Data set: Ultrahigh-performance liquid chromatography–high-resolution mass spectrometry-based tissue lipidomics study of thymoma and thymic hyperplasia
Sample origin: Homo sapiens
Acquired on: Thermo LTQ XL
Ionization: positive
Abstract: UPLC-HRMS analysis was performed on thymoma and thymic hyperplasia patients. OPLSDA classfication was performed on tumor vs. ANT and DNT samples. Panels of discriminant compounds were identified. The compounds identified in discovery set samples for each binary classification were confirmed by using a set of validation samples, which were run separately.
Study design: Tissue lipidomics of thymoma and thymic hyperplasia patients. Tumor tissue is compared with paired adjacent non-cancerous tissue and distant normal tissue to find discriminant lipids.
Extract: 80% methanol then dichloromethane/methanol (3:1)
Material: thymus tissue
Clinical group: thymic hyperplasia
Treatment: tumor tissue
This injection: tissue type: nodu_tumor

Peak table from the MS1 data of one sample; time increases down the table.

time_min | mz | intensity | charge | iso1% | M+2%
1.32 | 462.306 | 3.9e3 | - | - | -
1.32 | 798.484 | 3.9e3 | - | - | -
1.32 | 680.412 | 3.7e3 | - | - | -
1.32 | 636.510 | 3.1e3 | - | - | -
1.33 | 408.307 | 5.1e4 | 1 | 12 | -
1.33 | 534.353 | 2.1e4 | 1 | 22 | -
1.33 | 353.265 | 2.0e4 | - | - | -
1.33 | 966.788 | 1.6e4 | 1 | 65 | 34
1.33 | 599.425 | 1.4e4 | 1 | 28 | -
1.33 | 105.042 | 1.1e4 | - | - | -
1.33 | 1198.021 | 9.7e3 | 1 | 83 | -
1.33 | 320.258 | 8.7e3 | - | - | -
1.33 | 690.529 | 7.6e3 | - | - | -
1.33 | 634.536 | 7.0e3 | 1 | 54 | -
1.33 | 814.556 | 5.3e3 | - | - | -
1.33 | 838.539 | 5.1e3 | - | - | -
1.33 | 612.554 | 5.1e3 | - | - | -
1.33 | 696.505 | 4.9e3 | - | - | -
1.33 | 331.283 | 4.6e3 | - | - | -
1.33 | 988.771 | 4.6e3 | - | - | -
1.33 | 173.132 | 4.5e3 | - | - | -
1.33 | 313.273 | 4.2e3 | - | - | -
1.33 | 770.490 | 4.0e3 | - | - | -
1.33 | 122.125 | 3.8e3 | - | - | -
1.33 | 524.448 | 3.7e3 | - | - | -
1.33 | 902.672 | 3.6e3 | - | - | -
1.35 | 691.527 | 5.8e4 | 1 | 27 | -
1.35 | 401.246 | 3.4e4 | 1 | 15 | -
1.35 | 685.516 | 3.2e4 | 1 | 33 | -
1.35 | 348.310 | 2.2e4 | 1 | 18 | -
1.35 | 686.570 | 1.9e4 | 1 | 44 | -
1.35 | 386.325 | 1.8e4 | 1 | 16 | -
1.35 | 707.499 | 1.6e4 | 1 | 35 | -
1.35 | 437.192 | 1.1e4 | - | - | -
1.35 | 920.684 | 9.6e3 | 1 | 47 | -
1.35 | 354.254 | 8.0e3 | - | - | -
1.35 | 294.278 | 7.9e3 | 1 | 26 | -
1.35 | 916.750 | 7.7e3 | - | - | -
1.35 | 353.246 | 7.1e3 | - | - | -
1.35 | 227.164 | 5.2e3 | - | - | -
1.35 | 406.327 | 4.8e3 | - | - | -
1.35 | 535.225 | 4.7e3 | - | - | -
1.35 | 745.509 | 4.4e3 | - | - | -
1.35 | 828.536 | 4.2e3 | 1 | 61 | -
1.35 | 424.281 | 4.2e3 | - | - | -
1.35 | 283.277 | 4.1e3 | - | - | -
1.35 | 626.408 | 4.1e3 | - | - | -
1.35 | 447.251 | 3.8e3 | - | - | -
1.35 | 115.086 | 3.5e3 | - | - | -
1.35 | 166.086 | 3.3e3 | - | - | -
1.37 | 461.303 | 2.4e4 | - | - | -
1.37 | 340.393 | 8.4e3 | - | - | -
1.37 | 415.235 | 8.4e3 | - | - | -
1.37 | 474.319 | 6.2e3 | - | - | -
1.37 | 296.294 | 5.4e3 | - | - | -
1.37 | 608.389 | 5.1e3 | - | - | -
1.37 | 469.234 | 3.7e3 | - | - | -
1.37 | 812.537 | 3.4e3 | - | - | -
1.38 | 714.602 | 1.4e4 | 1 | 28 | -
1.38 | 664.452 | 1.4e4 | 1 | 33 | -
1.38 | 426.311 | 7.3e3 | - | - | -
1.38 | 688.452 | 6.1e3 | - | - | -
1.38 | 354.408 | 4.9e3 | - | - | -
1.38 | 607.427 | 4.9e3 | - | - | -
1.38 | 469.359 | 4.7e3 | - | - | -
1.38 | 902.122 | 4.3e3 | - | - | -
1.38 | 608.373 | 4.2e3 | - | - | -
1.38 | 246.242 | 4.2e3 | - | - | -
1.38 | 616.173 | 4.1e3 | - | - | -
1.38 | 198.669 | 3.1e3 | - | - | -
1.40 | 318.221 | 2.1e4 | 1 | 16 | -
1.40 | 876.657 | 1.0e4 | - | - | -
1.40 | 858.647 | 7.6e3 | 1 | 68 | -
1.40 | 592.416 | 5.2e3 | 3 | 71 | -
1.40 | 504.366 | 4.7e3 | - | - | -
1.40 | 308.294 | 4.1e3 | - | - | -
1.40 | 546.433 | 3.9e3 | - | - | -
1.40 | 446.325 | 3.6e3 | - | - | -
1.42 | 488.371 | 1.4e4 | 1 | 28 | -
1.42 | 832.631 | 9.5e3 | 1 | 58 | -
1.42 | 858.097 | 5.3e3 | - | - | -
1.42 | 879.609 | 4.9e3 | 2 | 89 | -
1.42 | 429.298 | 4.9e3 | - | - | -
1.42 | 786.524 | 4.5e3 | - | - | -
1.42 | 574.408 | 4.4e3 | - | - | -
1.42 | 320.315 | 4.0e3 | - | - | -
1.42 | 577.742 | 4.0e3 | 3 | 77 | -
1.42 | 371.362 | 3.3e3 | - | - | -
1.44 | 835.583 | 5.8e3 | 2 | 74 | -
1.44 | 316.308 | 5.6e3 | 2 | 36 | -
1.44 | 563.067 | 3.7e3 | - | - | -
1.46 | 788.605 | 8.4e3 | 1 | 37 | -
1.46 | 690.468 | 4.3e3 | 1 | 52 | -
1.47 | 113.107 | 6.6e4 | - | - | -
1.47 | 430.406 | 4.8e3 | - | - | -
1.47 | 548.390 | 4.3e3 | 3 | 81 | -
1.49 | 115.122 | 5.7e4 | - | - | -
1.49 | 814.621 | 1.1e4 | 1 | 40 | -
1.49 | 470.361 | 7.1e3 | 1 | 38 | -
1.49 | 813.569 | 7.1e3 | 2 | 81 | -
1.49 | 356.278 | 3.6e3 | - | - | -
1.49 | 533.715 | 3.5e3 | 3 | 112 | -
1.51 | 145.169 | 5.6e4 | - | - | -
1.51 | 186.043 | 4.1e4 | - | - | -
1.51 | 558.434 | 1.3e4 | 1 | 30 | -
1.51 | 426.465 | 9.8e3 | 1 | 22 | -
1.51 | 744.580 | 9.4e3 | 1 | 44 | -
1.51 | 792.059 | 7.6e3 | - | - | -
1.51 | 162.112 | 3.7e3 | - | - | -
1.53 | 904.548 | 6.3e3 | - | - | -
1.53 | 510.389 | 5.0e3 | - | - | -
1.53 | 262.252 | 4.3e3 | - | - | -
1.53 | 158.117 | 4.2e3 | - | - | -
1.55 | 769.543 | 1.1e4 | 2 | 67 | -
1.55 | 372.230 | 3.8e3 | - | - | -
1.55 | 540.423 | 3.6e3 | - | - | -
1.57 | 747.531 | 1.7e4 | 2 | 74 | -
1.57 | 466.327 | 1.1e4 | 1 | 25 | -
1.57 | 700.554 | 9.9e3 | 1 | 37 | -
1.57 | 852.592 | 8.0e3 | 1 | 37 | -
1.57 | 524.413 | 6.3e3 | - | - | -
1.57 | 357.335 | 5.3e3 | - | - | -
1.57 | 560.428 | 3.9e3 | - | - | -
1.57 | 552.444 | 3.5e3 | - | - | -
1.58 | 196.775 | 5.3e3 | - | - | -
1.58 | 526.444 | 5.1e3 | - | - | -
1.58 | 402.392 | 4.2e3 | - | - | -
1.60 | 836.599 | 4.3e4 | 1 | 41 | 9
1.60 | 495.324 | 2.7e4 | 1 | 23 | -
1.60 | 477.345 | 2.7e4 | 1 | 19 | -
1.60 | 725.518 | 2.1e4 | 2 | 87 | -
1.60 | 429.403 | 1.9e4 | - | - | -
1.60 | 770.595 | 1.7e4 | 1 | 39 | -
1.60 | 753.557 | 8.0e3 | - | - | -
1.60 | 754.561 | 7.1e3 | - | - | -
1.60 | 435.266 | 6.9e3 | - | - | -
1.60 | 509.188 | 6.2e3 | 1 | 30 | -
1.60 | 454.387 | 5.3e3 | - | - | -
1.60 | 580.439 | 4.9e3 | 1 | 28 | -
1.60 | 259.242 | 4.9e3 | - | - | -
1.60 | 569.246 | 4.7e3 | - | - | -
1.60 | 585.394 | 4.1e3 | - | - | -
1.60 | 858.582 | 3.5e3 | - | - | -
1.60 | 636.420 | 3.4e3 | - | - | -
1.60 | 205.074 | 3.1e3 | - | - | -
1.62 | 125.986 | 1.6e4 | - | - | -
1.62 | 806.551 | 1.5e4 | 1 | 50 | -
1.62 | 656.527 | 9.4e3 | 1 | 52 | -
1.62 | 608.471 | 8.7e3 | 1 | 25 | -
1.62 | 982.739 | 8.2e3 | 1 | 61 | -
1.62 | 704.482 | 4.0e3 | 1 | 50 | -
1.62 | 218.138 | 3.6e3 | - | - | -
1.62 | 171.991 | 3.5e3 | - | - | -
1.64 | 703.505 | 2.2e4 | 2 | 89 | -
1.64 | 834.582 | 8.5e3 | - | - | -
1.66 | 486.356 | 2.8e4 | 1 | 22 | -
1.66 | 367.225 | 5.5e3 | - | - | -
1.66 | 640.532 | 3.1e3 | - | - | -
1.68 | 681.492 | 3.0e4 | 2 | 73 | -
1.68 | 612.501 | 8.8e3 | 1 | 36 | -
1.68 | 551.349 | 5.8e3 | 1 | 54 | -
1.68 | 560.392 | 4.4e3 | 1 | 28 | -
1.68 | 568.375 | 4.0e3 | - | - | -
1.68 | 259.965 | 3.6e3 | - | - | -
1.68 | 492.365 | 3.1e3 | - | - | -
1.70 | 324.216 | 2.0e4 | 1 | 15 | -
1.70 | 112.075 | 5.4e3 | - | - | -
1.72 | 659.479 | 4.3e4 | 2 | 49 | -
1.72 | 726.570 | 2.4e4 | 1 | 27 | -
1.72 | 530.381 | 4.1e3 | - | - | -
1.73 | 596.407 | 2.8e4 | 1 | 33 | -
1.75 | 637.466 | 4.5e4 | 2 | 58 | -
1.75 | 470.361 | 3.6e4 | 1 | 18 | -
1.75 | 486.392 | 2.4e4 | 1 | 29 | -
1.75 | 125.986 | 1.3e4 | - | - | -
1.75 | 568.476 | 8.4e3 | 1 | 21 | -
1.75 | 478.407 | 8.2e3 | - | - | -
1.75 | 500.464 | 4.6e3 | - | - | -
1.75 | 497.340 | 3.3e3 | - | - | -
1.75 | 495.286 | 3.2e3 | - | - | -
1.77 | 167.012 | 4.8e4 | - | - | -
1.77 | 788.541 | 3.7e4 | 1 | 40 | -
1.77 | 425.303 | 1.9e4 | - | - | -
1.77 | 450.377 | 1.2e4 | 1 | 19 | -
1.77 | 441.334 | 7.8e3 | - | - | -
1.77 | 423.323 | 4.9e3 | - | - | -
1.77 | 442.343 | 4.6e3 | - | - | -
1.77 | 565.564 | 3.7e3 | - | - | -
1.79 | 174.160 | 6.9e4 | - | - | -
1.79 | 615.453 | 4.4e4 | 2 | 53 | -
1.79 | 790.557 | 4.0e4 | 1 | 38 | 8
1.79 | 447.324 | 1.4e4 | 1 | 19 | -
1.79 | 540.423 | 6.3e3 | 1 | 36 | -
1.79 | 387.267 | 5.6e3 | - | - | -
1.79 | 461.189 | 5.0e3 | - | - | -
1.81 | 111.091 | 6.0e4 | - | - | -
1.81 | 301.321 | 1.2e4 | 1 | 24 | -
1.81 | 524.450 | 5.0e3 | 1 | 34 | -
1.81 | 460.319 | 3.9e3 | - | - | -
1.81 | 512.392 | 3.9e3 | - | - | -
